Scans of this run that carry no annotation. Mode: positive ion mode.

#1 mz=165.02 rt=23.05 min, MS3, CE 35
146.889	100
122.867	23
118.996	17

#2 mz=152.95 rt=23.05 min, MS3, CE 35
136.006	100

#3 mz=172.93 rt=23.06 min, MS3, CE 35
117.052	100
59.018	55
114.703	47
57.000	15

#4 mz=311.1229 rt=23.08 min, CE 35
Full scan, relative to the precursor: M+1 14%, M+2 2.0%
181.963	100
164.967	17
294.184	9
135.979	4

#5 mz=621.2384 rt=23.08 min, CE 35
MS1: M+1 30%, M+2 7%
311.157	100
611.589	35
606.118	27
563.924	13
447.017	12
437.906	10
603.039	6

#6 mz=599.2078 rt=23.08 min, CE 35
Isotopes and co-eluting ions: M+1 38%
586.578	100
207.123	57
519.158	49
550.185	32
507.034	28
246.299	28
302.226	20
311.786	13

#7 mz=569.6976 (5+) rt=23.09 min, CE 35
1990.337	100
1961.123	30
1982.310	20
1995.368	19
1963.882	14
1924.845	10
1887.463	9
1854.635	7
1999.005	6
1996.106	5
1970.208	4
643.403	4

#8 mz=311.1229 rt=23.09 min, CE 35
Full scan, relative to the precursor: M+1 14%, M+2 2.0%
184.070	100
182.081	73
183.114	35
165.032	19
166.018	17
295.174	12
137.942	8
250.137	7
271.174	7
249.087	6
137.060	4

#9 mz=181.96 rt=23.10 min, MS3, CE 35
164.934	100
136.028	21

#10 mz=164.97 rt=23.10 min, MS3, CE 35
146.882	100
122.901	28
118.992	18

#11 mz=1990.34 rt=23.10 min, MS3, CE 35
1977.917	100
1959.154	84
1966.475	74
1942.309	67
1973.369	44
1988.271	28
1926.960	27
1943.829	26
1876.832	22
1939.049	11
1936.450	9
1982.220	9
1896.924	9
1898.577	9
1964.483	8
1941.371	8
1819.312	7
1917.244	6

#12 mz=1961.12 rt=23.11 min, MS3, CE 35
1912.979	100
1908.427	13
1909.082	11
1941.639	10
1892.307	5

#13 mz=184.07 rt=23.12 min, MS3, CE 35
167.089	100
138.031	12
165.800	6
136.080	5

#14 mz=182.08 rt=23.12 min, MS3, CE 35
165.004	100
135.999	10

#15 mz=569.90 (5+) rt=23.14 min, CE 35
643.479	100
1963.024	33
675.898	33
532.809	31
857.647	28
763.347	22
675.292	21
611.230	20
544.142	20
1988.886	17
1928.913	15
1986.623	13
1997.802	11
633.280	11
597.018	11
1903.536	11
636.379	11
529.379	9

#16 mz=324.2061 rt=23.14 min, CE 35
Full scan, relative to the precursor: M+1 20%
268.127	100

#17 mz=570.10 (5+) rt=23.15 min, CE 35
643.543	100
533.028	38
675.608	24
1999.749	21
544.226	17
1986.663	15
611.456	13
676.255	13
763.147	12
857.425	12
814.586	11
679.999	9
1977.651	9
671.117	9
648.036	8
1939.616	7
1990.754	6
1920.200	6

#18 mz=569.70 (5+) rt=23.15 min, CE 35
643.496	100
1997.396	92
1995.600	75
1955.710	70
1892.580	69
1989.856	64
532.908	58
1992.907	54
1989.116	53
675.471	45
1975.802	43
1916.663	35
1958.052	31
1885.738	22
611.141	21
1919.272	21
763.061	21
529.451	21

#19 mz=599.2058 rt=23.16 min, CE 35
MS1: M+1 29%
566.614	100
311.026	30
523.057	21
366.177	14

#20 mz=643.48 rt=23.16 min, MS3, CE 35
611.242	100
596.843	55
572.616	21
565.666	20
541.053	18
636.501	16
465.688	15
564.680	15
607.157	13
539.747	13
634.908	12
604.686	7
573.260	6
526.127	6
466.480	4
590.875	4
488.643	4
583.360	4

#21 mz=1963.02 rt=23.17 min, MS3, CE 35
1942.561	100
1925.276	91
1946.333	87
1892.473	57
1936.401	52
1951.304	40
1880.334	35
1908.807	26
1885.663	14
1913.599	12
1923.111	10
1948.883	9
1919.080	9
1742.907	8
1920.611	8
1956.783	8
1924.595	7
1847.449	6

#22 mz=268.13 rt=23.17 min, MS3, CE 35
212.057	100
252.124	4

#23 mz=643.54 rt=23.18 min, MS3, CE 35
596.820	100
572.787	24
636.361	24
574.407	21
540.018	21
474.625	19
562.282	17
593.601	17
540.871	17
602.783	13
589.938	12
586.053	12
568.782	11
611.300	11
637.496	11
588.881	10
591.897	8
592.918	7

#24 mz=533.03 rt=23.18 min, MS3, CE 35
507.060	100
507.695	56
469.822	45
419.799	30
424.997	16
481.609	13
526.155	12
439.333	12
475.361	11
503.951	9
312.286	6
283.809	6
276.297	6
302.540	4
413.298	4

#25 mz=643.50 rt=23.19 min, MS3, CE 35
611.242	100
597.127	55
564.623	42
632.586	40
566.106	33
572.653	25
577.476	19
600.319	18
634.536	17
550.755	16
590.101	16
606.966	12
635.201	10
404.276	10
541.732	8
610.251	8
412.628	6
553.659	6

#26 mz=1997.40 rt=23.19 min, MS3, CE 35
1976.974	100
1980.811	90
1956.604	43
1989.669	38
1853.822	33
1982.161	24
1962.158	23
1952.543	23
1867.476	22
1991.893	22
1983.636	21
1946.051	19
1974.641	17
1976.087	15
1950.546	15
1967.276	12
1812.665	11
1916.111	10

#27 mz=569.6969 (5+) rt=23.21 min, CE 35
643.539	100
1995.615	91
1985.224	68
1988.461	45
532.928	45
1964.803	37
1920.144	37
1836.559	33
1954.850	29
1975.175	26
1958.667	23
675.547	22
611.172	21
544.346	21
763.341	20
639.377	14
1882.402	12
1986.543	12

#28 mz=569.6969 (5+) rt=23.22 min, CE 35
643.421	100
532.928	47
675.735	47
644.030	46
1968.582	28
544.290	25
857.623	23
763.349	18
611.547	17
1994.636	15
636.541	15
562.860	13
1953.196	12
529.347	12
1998.428	12
1974.298	10
1957.982	10
1960.003	10

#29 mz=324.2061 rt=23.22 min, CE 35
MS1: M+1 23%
268.130	100

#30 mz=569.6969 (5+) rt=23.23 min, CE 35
643.559	100
1974.479	97
1966.098	66
675.751	39
1925.008	35
1972.558	34
611.247	33
1994.510	23
1981.999	22
532.778	21
1971.661	20
1930.151	20
1975.778	16
857.823	15
1949.535	14
1953.651	13
596.908	13
636.275	10

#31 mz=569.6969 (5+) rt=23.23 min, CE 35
643.536	100
532.910	46
675.513	45
1987.162	28
1957.855	25
544.351	20
857.477	17
763.108	16
1942.744	15
1858.531	15
633.242	12
1926.885	11
636.568	10
639.097	9
529.452	9
1973.498	8
1990.994	8
562.969	6

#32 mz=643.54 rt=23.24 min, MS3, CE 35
596.816	100
611.217	82
612.023	24
590.552	22
615.651	17
632.665	16
572.986	12
593.322	9
636.980	9
283.890	7

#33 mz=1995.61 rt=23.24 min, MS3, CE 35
1969.173	100
1918.762	97
1954.938	68
1906.022	66
1983.721	29
1968.154	29
1985.845	19
1973.503	18
1983.001	12
1893.584	9
1960.991	8
1949.743	6
1804.656	5
1980.563	4
1947.023	4

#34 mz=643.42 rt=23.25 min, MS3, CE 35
597.071	100
572.975	68
611.642	58
636.175	53
573.696	43
577.888	40
606.217	31
394.593	30
607.776	25
575.597	25
265.228	10
631.227	8
445.925	8
257.011	6
561.392	6
284.946	5

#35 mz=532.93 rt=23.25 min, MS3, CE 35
499.971	100
430.913	67
437.727	66
413.045	64
519.740	63
526.022	52
522.434	49
506.979	33
425.061	31
369.836	17
145.111	9
475.554	7
251.364	6
259.195	6

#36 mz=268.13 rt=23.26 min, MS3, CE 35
212.150	100
252.170	6

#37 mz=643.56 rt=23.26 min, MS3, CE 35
611.255	100
632.336	23
565.799	20
597.436	19
596.592	17
589.883	15
564.634	14
572.714	13
474.746	11
403.823	9
540.471	6
530.983	5

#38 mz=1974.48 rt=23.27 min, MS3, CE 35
1970.246	100
1923.776	82
1929.205	56
1967.245	47
1936.311	26
1961.077	26
1962.257	21
1952.555	18
1833.594	14
1960.356	14
1951.762	13
1950.286	13
1921.322	7
1949.526	7
1969.377	6
1886.386	5
1934.527	5
1891.000	5

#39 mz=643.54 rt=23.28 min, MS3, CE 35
611.262	100
596.732	41
572.622	39
284.312	17
606.505	17
634.839	11
600.244	10
574.990	8
637.068	7
207.984	7
598.236	6
589.747	6
503.252	5
475.448	5
381.376	4

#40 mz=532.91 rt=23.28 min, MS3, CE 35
524.798	100
510.620	89
519.930	75
507.549	73
523.920	70
405.772	59
517.525	53
493.724	52
459.215	52
475.815	37
506.843	35
412.330	25
284.488	13
394.591	11
305.909	8
264.591	8

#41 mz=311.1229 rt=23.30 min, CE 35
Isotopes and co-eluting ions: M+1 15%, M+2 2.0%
183.006	100
181.971	67
166.054	21
164.939	18
295.220	11
294.274	7
136.033	6
137.038	5

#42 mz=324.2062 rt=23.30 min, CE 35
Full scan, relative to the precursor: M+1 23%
268.161	100

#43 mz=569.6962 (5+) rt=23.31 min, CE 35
643.532	100
1964.832	73
1985.387	56
1975.212	50
1998.136	36
532.870	35
675.796	32
1967.332	29
1962.189	25
1980.302	23
1965.887	22
675.070	18
857.420	16
544.121	15
1974.094	14
644.365	13
484.510	11
647.598	11

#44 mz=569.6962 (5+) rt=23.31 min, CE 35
643.488	100
1941.942	51
1954.320	51
1983.031	28
532.819	27
1972.469	23
544.261	23
857.507	22
1871.625	21
675.968	20
611.177	18
1959.877	14
1909.601	13
1996.128	13
1993.066	13
763.038	11
1937.991	10
1925.138	10

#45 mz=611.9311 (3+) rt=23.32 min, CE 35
526.635	100
600.277	83
789.667	75
788.952	73
1822.253	70
649.833	44
677.146	31
594.424	27
518.448	23
521.001	22
1810.856	19
736.503	17
563.118	13
601.233	12
780.328	11
856.114	10
650.885	10
847.538	7

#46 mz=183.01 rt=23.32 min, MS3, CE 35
165.962	100
137.004	16

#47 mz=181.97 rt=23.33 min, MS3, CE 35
165.003	100
135.927	12

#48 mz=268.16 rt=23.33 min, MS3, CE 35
212.038	100
252.141	7

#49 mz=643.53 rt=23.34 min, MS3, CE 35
611.142	100
597.021	63
568.645	31
632.418	28
572.666	21
612.102	19
550.664	18
615.723	14
636.647	13
546.926	12
561.278	11
607.133	10
475.404	10
510.202	10
539.524	9
599.521	8
523.510	7
506.110	7

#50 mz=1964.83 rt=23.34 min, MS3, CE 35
1947.765	100
1934.009	89
1948.771	81
1960.497	55
1950.816	55
1946.244	52
1929.158	42
1954.546	38
1936.878	32
1871.781	20
1877.250	14
1886.881	13
1845.626	13
1924.159	13
1895.948	12
1905.710	11
1961.909	10
1817.674	9

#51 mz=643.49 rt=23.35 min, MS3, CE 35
611.262	100
596.965	68
590.291	52
634.861	31
593.129	25
602.364	20
606.513	20
568.271	17
636.474	15
403.980	12
384.309	5
566.598	4
550.196	4

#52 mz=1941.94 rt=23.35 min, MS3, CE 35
1923.658	100
1921.560	25
1925.345	24
1840.927	21
1896.519	14
1880.086	13
1892.852	12
1914.240	12
1918.823	11
1872.536	9
1916.055	8
1920.426	7
1930.096	6
1733.537	4
1820.624	4
1806.303	4

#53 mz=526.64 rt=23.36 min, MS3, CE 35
515.223	100
514.612	46
485.939	28
491.296	17
439.959	16
504.565	12
482.679	11
518.309	8
509.100	7
375.796	7
450.372	6
456.164	5
479.782	5

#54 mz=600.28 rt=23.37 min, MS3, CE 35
520.467	100
521.072	19
501.169	9
514.685	6
579.399	6
390.209	5
589.185	5

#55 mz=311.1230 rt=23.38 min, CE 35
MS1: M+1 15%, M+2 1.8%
182.013	100
182.998	96
164.952	21
166.008	17
295.192	14
294.230	9
249.122	4

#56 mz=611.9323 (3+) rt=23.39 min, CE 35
789.153	100
526.451	77
600.308	46
1831.976	19
676.537	17
856.079	13
518.374	10
649.676	8
650.392	7
635.644	6
520.592	6
844.385	6
571.149	5

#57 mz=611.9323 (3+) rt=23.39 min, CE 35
789.211	100
526.536	89
600.320	60
790.057	24
1779.363	14
649.831	11
676.574	10
520.692	9
780.924	9
594.347	8
518.521	8
1829.742	6
677.311	5
650.699	4
635.991	4

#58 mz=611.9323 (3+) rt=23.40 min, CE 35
789.174	100
526.588	85
600.210	62
790.178	27
600.935	17
856.332	15
649.839	13
518.421	10
676.635	9
780.120	9
571.063	7
520.643	6
857.130	5
240.066	5
844.628	5
636.277	5
491.260	4
845.656	4

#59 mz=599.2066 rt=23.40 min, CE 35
591.562	100
548.241	68
580.841	60
311.054	44
385.246	42
467.310	39
485.268	30
576.378	26
403.209	22
478.549	19
562.407	18
536.280	15
376.353	14
553.744	13
548.990	11
240.870	7
501.273	6

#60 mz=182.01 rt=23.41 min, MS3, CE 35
164.980	100
136.003	12

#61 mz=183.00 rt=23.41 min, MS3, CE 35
165.921	100
137.019	23
135.890	4

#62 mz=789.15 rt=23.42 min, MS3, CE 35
780.171	100
771.306	82
736.786	60
725.043	48
772.163	33
745.971	30
681.473	22
781.145	20
762.620	15
754.342	15
766.901	13
716.569	13
757.901	13
745.024	12
705.309	11
732.484	11
678.165	10
390.368	10

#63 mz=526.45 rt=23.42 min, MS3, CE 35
514.520	100
515.137	38
491.423	32
497.520	29
511.238	24
518.529	16
475.644	15
517.295	14
509.010	12
512.081	12
454.477	11
513.018	9
419.676	8
311.184	8
390.292	7
320.291	7
426.251	6
499.688	6

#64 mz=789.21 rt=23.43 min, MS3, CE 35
771.434	100
772.229	81
740.569	37
699.728	34
780.448	34
775.037	33
725.951	26
694.558	25
717.235	25
768.105	22
763.056	22
642.343	19
728.250	14
571.573	13
273.121	12
736.546	12
680.922	10
738.916	9

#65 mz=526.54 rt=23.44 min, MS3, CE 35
514.788	100
515.525	21
506.340	18
454.860	17
491.652	14
429.984	14
500.330	11
498.005	11
493.595	10
516.204	10
474.820	9
512.680	8
511.814	7
470.463	6
459.394	6
518.282	5
487.986	5
226.139	5

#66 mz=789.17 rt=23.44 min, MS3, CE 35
780.334	100
771.443	99
772.387	65
736.581	46
672.398	45
731.782	39
738.282	36
714.094	35
642.229	28
762.328	28
719.087	26
766.590	22
519.511	22
394.234	22
740.633	21
763.433	21
717.501	20
727.440	20

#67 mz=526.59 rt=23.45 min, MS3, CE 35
514.568	100
515.422	48
512.446	28
473.132	26
411.165	26
505.793	17
229.262	16
454.945	15
482.462	14
518.666	12
491.541	10
503.537	9
160.030	9
239.127	7
488.984	7
466.387	6
225.873	4

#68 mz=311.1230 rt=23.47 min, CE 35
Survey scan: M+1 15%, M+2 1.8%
182.041	100
165.003	18
294.096	7
136.050	6

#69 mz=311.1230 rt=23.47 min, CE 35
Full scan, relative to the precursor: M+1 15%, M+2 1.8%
183.092	100
182.013	76
166.031	21
295.190	14
164.995	11
294.271	9
248.920	5
137.046	5

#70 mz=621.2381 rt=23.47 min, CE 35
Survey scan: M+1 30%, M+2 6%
595.842	100
311.349	76
447.948	17
390.190	8
440.436	5
491.831	5
603.623	4

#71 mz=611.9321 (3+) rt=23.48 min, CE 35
789.182	100
526.483	70
600.188	48
676.537	25
856.601	14
520.676	9
649.780	9
601.133	7
855.965	6
714.365	5
596.002	5
1825.218	4

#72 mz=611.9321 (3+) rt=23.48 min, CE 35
789.043	100
526.489	73
789.792	53
1834.970	51
600.616	41
1762.534	36
1827.637	35
570.864	29
527.167	25
676.453	22
545.652	14
650.132	14
649.190	12
541.092	11
536.785	11
594.863	10
856.077	9
1729.070	7

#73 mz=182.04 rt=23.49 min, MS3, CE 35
164.951	100
136.032	19

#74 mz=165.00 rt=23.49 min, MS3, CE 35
147.003	100
122.967	27
118.978	25
120.990	5

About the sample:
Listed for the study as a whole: food metagenome, blank sample
Mass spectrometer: LTQ-FT (Thermo Fisher Scientific)
Sample: food: Tofu; organism: food metagenome
Title: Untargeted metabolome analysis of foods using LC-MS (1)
